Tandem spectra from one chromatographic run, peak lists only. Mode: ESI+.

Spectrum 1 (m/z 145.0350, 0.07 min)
122.0191 | 100
121.9660 | 16
84.9597 | 14
97.0074 | 6
104.0083 | 4
62.9295 | 3
118.9675 | 2
102.9700 | 1
145.0349 | 1
90.9473 | 1
78.9970 | 1

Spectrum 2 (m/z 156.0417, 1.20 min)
156.0419 | 100
113.9633 | 45
72.9372 | 34
131.9739 | 18
74.0965 | 13
90.9475 | 12
132.9580 | 11
115.9639 | 11
130.0623 | 5
140.9513 | 4
96.9374 | 4
150.9683 | 4
114.9476 | 4
102.9474 | 3

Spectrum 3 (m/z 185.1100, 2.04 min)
84.9597 | 100
163.1151 | 17
162.0079 | 13
120.9651 | 8
151.8645 | 7
52.9461 | 6

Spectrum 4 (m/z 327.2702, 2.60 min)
95.0158 | 100
77.0053 | 40
327.2723 | 22
95.0853 | 7
221.8167 | 6
82.9580 | 5

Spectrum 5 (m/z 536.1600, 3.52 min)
299.0608 | 100
167.0550 | 44
281.0495 | 21
149.0446 | 21
91.0570 | 9
344.9749 | 7
415.0376 | 7
223.0620 | 7
239.0955 | 6
501.4282 | 5
300.0602 | 5
225.0426 | 4
327.3257 | 4
73.0470 | 4

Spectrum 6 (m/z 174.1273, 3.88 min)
174.1273 | 100
132.0805 | 21
118.9670 | 6

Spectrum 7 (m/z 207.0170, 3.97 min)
115.9638 | 100
133.9744 | 27
184.0016 | 11
165.1136 | 7
156.9903 | 4
165.9906 | 4
159.8613 | 2
58.0654 | 2
70.9709 | 2

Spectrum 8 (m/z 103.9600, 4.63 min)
62.9294 | 100
101.1132 | 1

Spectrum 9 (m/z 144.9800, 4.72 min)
121.9659 | 100
62.9293 | 21
103.9553 | 16
144.9818 | 4
120.9646 | 1
131.9613 | 1
122.9706 | 1
116.9718 | 1

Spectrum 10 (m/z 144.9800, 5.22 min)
121.9659 | 100
62.9293 | 19
103.9553 | 13
144.9818 | 6
120.9648 | 1
122.9702 | 1

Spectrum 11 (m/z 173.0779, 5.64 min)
173.0782 | 100
73.0480 | 2

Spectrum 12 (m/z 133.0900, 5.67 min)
123.9640 | 100
64.9275 | 99
89.0595 | 63
89.0020 | 36
98.0070 | 35
118.9673 | 10
90.0006 | 9
105.9540 | 9
59.9307 | 7
110.0595 | 6
70.0194 | 4
63.9193 | 4
55.9078 | 4

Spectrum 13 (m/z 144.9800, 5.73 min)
121.9658 | 100
62.9293 | 18
103.9553 | 15
144.9817 | 5
122.9693 | 1

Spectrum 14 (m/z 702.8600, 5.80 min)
226.9511 | 100
158.9638 | 59
90.9765 | 54
362.9247 | 13
294.9383 | 4
430.9131 | 1

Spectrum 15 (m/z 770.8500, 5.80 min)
226.9511 | 100
158.9637 | 65
90.9765 | 58
362.9252 | 11
294.9377 | 4
430.9127 | 3
227.9552 | 1

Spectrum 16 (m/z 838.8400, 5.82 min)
226.9512 | 100
158.9639 | 63
90.9764 | 43
362.9262 | 16
430.9137 | 7
294.9383 | 6

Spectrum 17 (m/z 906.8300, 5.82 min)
226.9512 | 100
158.9639 | 57
90.9765 | 51
362.9262 | 14
430.9108 | 10
493.3653 | 1
553.9766 | 1
294.9356 | 1
240.7682 | 1
210.7916 | 1

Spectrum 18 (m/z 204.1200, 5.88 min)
113.9634 | 100
131.9740 | 31
154.9898 | 9
122.0712 | 9
112.9666 | 7
163.0975 | 6
187.0981 | 6
72.9372 | 5
162.1022 | 3
146.0706 | 2
90.9476 | 1
164.0934 | 1
188.0807 | 1

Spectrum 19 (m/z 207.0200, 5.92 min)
115.9638 | 100
133.9743 | 25
184.0012 | 11
165.9907 | 8
116.9721 | 4
156.9904 | 4
138.9797 | 2
142.9747 | 1
84.9457 | 1

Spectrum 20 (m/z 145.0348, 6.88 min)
122.0190 | 100
121.9658 | 76
62.9293 | 12
84.9596 | 10
118.9673 | 8
103.9551 | 8
97.0074 | 7
126.9552 | 5
55.9348 | 5
90.9476 | 4
104.0084 | 4
72.9373 | 2
145.0352 | 2
78.9971 | 1

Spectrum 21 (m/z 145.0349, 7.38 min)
122.0189 | 100
121.9659 | 19
84.9596 | 13
62.9293 | 5
118.9670 | 4
97.0073 | 4
104.0086 | 4
103.9550 | 2
90.9473 | 2
55.9347 | 2
140.0292 | 2
72.9373 | 1
60.9869 | 1
126.9544 | 1

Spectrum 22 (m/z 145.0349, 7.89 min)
122.0190 | 100
84.9597 | 13
121.9660 | 11
97.0076 | 6
102.9701 | 2
104.0082 | 2
118.9675 | 2
145.0349 | 2
78.9970 | 1
103.9558 | 1
90.9476 | 1
126.9549 | 1
62.9294 | 1
140.0296 | 1

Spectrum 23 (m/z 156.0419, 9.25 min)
156.0419 | 100
113.9634 | 30
72.9373 | 22
74.0965 | 17
131.9738 | 12
130.0625 | 11
132.9583 | 10
115.9636 | 5
150.9689 | 4
90.9476 | 4
96.9375 | 4
114.9650 | 3
74.0249 | 2

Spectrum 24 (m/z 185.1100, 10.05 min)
84.9597 | 100
162.0068 | 13
163.1142 | 10
93.0361 | 8
145.1032 | 7
81.0439 | 6
62.9907 | 6

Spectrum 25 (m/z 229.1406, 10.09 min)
229.1406 | 100
115.0305 | 7
98.9008 | 7
58.9857 | 6
51.0491 | 5

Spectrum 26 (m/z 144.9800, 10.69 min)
121.9659 | 100
62.9293 | 20
103.9553 | 14
144.9818 | 5
122.9706 | 1

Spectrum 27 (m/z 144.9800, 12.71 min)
121.9659 | 100
62.9293 | 17
103.9554 | 13
144.9818 | 4
120.9647 | 2
116.9719 | 1
118.9669 | 1

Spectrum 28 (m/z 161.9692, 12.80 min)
146.0868 | 100
105.8705 | 100

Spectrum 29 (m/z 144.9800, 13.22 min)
121.9659 | 100
62.9293 | 19
103.9553 | 12
144.9818 | 5
122.9698 | 1

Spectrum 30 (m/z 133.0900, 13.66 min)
123.9641 | 100
64.9275 | 97
89.0595 | 33
89.0017 | 33
98.0070 | 19
62.9293 | 9
117.9592 | 8
118.9674 | 8
90.0006 | 7
105.9535 | 7
122.9698 | 5

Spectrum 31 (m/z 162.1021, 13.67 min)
162.1022 | 100
135.0922 | 5

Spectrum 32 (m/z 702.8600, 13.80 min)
226.9511 | 100
158.9639 | 54
90.9765 | 51
362.9240 | 9
294.9383 | 4

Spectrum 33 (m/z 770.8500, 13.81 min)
226.9511 | 100
158.9638 | 63
90.9765 | 58
362.9256 | 11
430.9117 | 3
294.9383 | 3

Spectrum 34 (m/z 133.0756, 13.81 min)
64.9275 | 100
123.9641 | 93
133.0757 | 25
105.9535 | 11
62.9293 | 9
110.0598 | 6
122.9696 | 5
82.9376 | 2
121.9659 | 2
92.0491 | 2
93.0445 | 1

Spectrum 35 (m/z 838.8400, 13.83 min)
226.9512 | 100
158.9637 | 60
90.9765 | 57
362.9260 | 15
430.9106 | 8
184.0730 | 7
294.9377 | 7
411.7094 | 2
789.6473 | 2
294.7255 | 2
68.9058 | 2
62.8932 | 2
86.0136 | 2

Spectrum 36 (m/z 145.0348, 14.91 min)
122.0189 | 100
121.9659 | 81
62.9293 | 15
84.9595 | 13
103.9552 | 11
97.0075 | 8
118.9672 | 7
126.9550 | 6
104.0082 | 5
90.9474 | 5
72.9373 | 4
55.9347 | 2
134.9620 | 2
102.9700 | 1

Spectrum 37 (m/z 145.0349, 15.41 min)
122.0190 | 100
121.9660 | 18
84.9596 | 11
62.9293 | 5
97.0075 | 4
104.0084 | 3
118.9667 | 3
90.9475 | 1
78.9970 | 1
145.0349 | 1
72.9371 | 1
55.9347 | 1
123.0222 | 1
103.9550 | 1

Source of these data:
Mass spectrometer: Q Exactive
Run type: blank
Title: ABX 3D Mouse Plates 22-28
Keywords: 3DMouse
Repository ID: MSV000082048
